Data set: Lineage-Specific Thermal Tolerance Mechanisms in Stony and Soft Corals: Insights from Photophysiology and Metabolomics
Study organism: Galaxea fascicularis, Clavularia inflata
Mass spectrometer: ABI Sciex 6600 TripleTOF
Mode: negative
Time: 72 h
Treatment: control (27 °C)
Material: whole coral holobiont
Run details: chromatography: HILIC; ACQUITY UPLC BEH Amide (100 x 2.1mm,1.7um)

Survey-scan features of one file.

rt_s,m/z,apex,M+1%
289,199.805,4.6e6,-
289,185.022,3.5e6,-
289,210.026,1.1e6,-
289,286.024,9.1e5,-
289,270.047,8.3e5,-
289,152.047,6.8e5,-
290,106.041,8.7e6,-
290,152.996,9.1e5,-
290,458.084,8.5e5,-
290,195.811,7.8e6,-
290,146.046,2.9e6,-
290,162.041,2.0e6,-
290,79.957,1.7e6,-
290,155.046,6.6e5,-
291,144.067,1.1e7,7
291,82.041,5.0e6,-
291,158.046,4.6e6,7
291,87.020,4.6e6,-
291,173.057,1.4e6,-
291,312.094,1.2e6,-
291,120.009,1.0e6,-
292,99.020,9.7e6,-
292,206.049,2.8e6,11
292,229.003,2.0e6,-
292,97.041,1.7e6,-
292,242.067,8.8e5,-
292,213.026,2.9e6,13
292,169.062,1.9e6,-
292,260.078,1.1e6,-
292,228.073,9.8e5,-
292,351.215,8.0e5,-
292,411.163,7.1e5,-
293,201.088,1.3e7,10
293,300.094,7.6e6,22
293,129.019,6.4e6,6
293,194.059,2.2e6,-
293,657.321,1.1e6,-
293,306.119,7.3e5,-
294,158.082,1.1e7,8
294,204.088,4.5e6,10
294,71.014,3.9e6,-
294,377.193,1.8e6,-
294,316.072,1.8e6,14
294,219.101,1.5e6,-
294,205.083,1.2e6,-
294,230.103,1.1e6,-
294,114.092,7.4e5,-
294,231.099,5.2e6,10
294,193.035,4.4e6,7
294,220.083,1.5e6,-
294,173.036,8.7e5,-
294,328.072,7.5e5,-
295,230.078,3.8e6,-
295,147.030,2.1e6,-
295,399.162,2.1e6,31
295,212.068,1.3e6,-
295,126.020,9.6e5,-
295,210.054,8.4e5,-
295,165.041,7.3e5,-
296,91.030,1.0e7,-
296,85.029,2.8e6,-
296,195.045,1.7e6,-
296,245.114,8.1e6,10
296,93.009,6.2e6,-
297,82.030,3.4e6,7
297,192.051,3.4e6,-
297,233.114,1.8e6,-
298,211.098,7.6e6,14
298,167.108,6.0e6,12
298,382.097,8.0e5,-
298,458.083,6.9e5,-
298,174.041,2.5e6,-
298,299.006,9.4e5,-
298,156.030,8.9e5,-
298,442.106,8.1e5,45
298,239.079,7.4e5,-
299,367.105,6.6e6,12
299,195.811,4.2e6,-
299,175.025,2.4e6,-
299,130.051,2.2e6,-
299,191.067,1.7e6,-
299,366.109,1.7e6,-
299,138.020,1.3e6,-
299,116.035,8.4e5,-
299,111.009,7.9e5,-
300,197.808,5.2e6,-
300,72.993,1.1e6,-
300,303.156,9.8e5,-
300,286.078,3.4e6,18
300,176.057,3.1e6,-
300,101.024,2.5e6,-
300,198.045,1.9e6,-
300,302.056,1.8e6,-
300,179.056,1.2e6,-
300,191.020,1.2e6,-
300,136.991,1.2e6,-
300,324.130,9.4e5,-
300,79.957,8.1e5,-
301,667.140,6.2e6,27
301,87.020,5.0e6,-
301,163.025,1.5e6,-
301,243.992,1.2e6,-
301,444.068,1.1e6,29
302,294.120,9.3e6,13
302,103.004,1.4e6,-
302,215.033,1.3e6,-
302,325.098,1.2e6,-
302,357.115,1.2e6,-
302,482.169,8.3e5,-
302,96.960,7.9e5,-
302,180.981,7.1e5,-
302,332.093,6.8e5,-
302,398.167,6.8e5,-
302,253.093,1.2e7,10
302,441.142,3.1e6,15
302,330.096,2.1e6,-
302,313.114,1.3e6,-
302,289.070,1.2e6,-
302,113.024,1.0e6,-
303,82.041,5.0e6,-
303,258.029,6.8e5,-
304,99.020,9.0e6,-
304,301.177,2.4e6,20
304,227.140,1.1e6,-
304,116.072,7.7e5,-
305,114.020,1.6e6,-
305,133.992,1.1e6,-
305,177.982,9.9e5,-
306,162.041,3.4e6,-
306,419.156,1.2e6,-
306,158.094,6.9e5,-
307,236.068,7.9e5,-
309,181.072,1.6e6,-
309,102.056,9.8e5,-
310,99.020,9.3e6,-
310,127.051,5.6e6,6
310,157.098,2.9e6,9
310,314.121,2.8e6,22
310,367.208,2.6e6,-
310,254.112,2.4e6,10
310,330.099,2.4e6,14
310,427.216,9.7e5,-
310,143.083,8.6e5,-
310,209.042,8.5e5,-
310,472.110,8.2e5,-
310,443.194,6.6e5,-
310,315.039,9.4e5,-
310,396.124,9.0e5,-
312,331.071,4.5e6,12
312,180.030,1.0e7,8
312,226.072,1.0e7,11
312,218.103,1.0e7,9
312,224.033,5.0e6,-
312,120.009,3.7e6,-
312,201.802,3.4e6,-
312,128.968,3.3e6,-
312,162.839,2.6e6,-
312,160.842,2.5e6,-
312,134.895,1.9e6,-
312,235.073,1.8e6,-
312,166.051,1.8e6,-
312,193.816,1.7e6,-
312,172.958,1.5e6,-
312,486.250,1.4e6,-
312,168.015,1.3e6,-
312,156.067,1.1e6,-
312,300.094,8.8e5,-
312,240.088,8.5e5,-
312,80.917,7.9e5,-
312,78.919,7.9e5,-
312,213.077,7.5e5,-
312,240.028,6.7e5,-
313,359.015,2.6e6,24
313,343.037,1.4e6,33
314,374.992,1.5e6,-
315,194.906,6.1e6,-
315,159.041,3.6e6,-
315,141.031,1.3e6,-
315,199.098,9.8e5,-
315,195.906,9.2e5,-
315,116.929,6.8e6,-
315,236.990,1.1e6,-
315,117.929,8.5e5,-
315,154.947,6.7e5,-
315,441.018,6.7e5,25
316,154.966,1.7e6,-
317,144.030,3.1e6,-
317,283.029,1.6e6,17
317,325.089,7.4e5,-
317,183.078,1.5e6,-
317,225.088,9.7e5,-
318,222.044,1.8e6,-
318,228.088,1.1e6,-
318,102.020,1.1e6,-
318,204.051,9.1e5,-
319,256.094,9.9e6,-
319,407.000,3.0e6,14
319,396.127,7.8e5,-
319,220.046,7.4e5,-
319,265.094,2.9e6,-
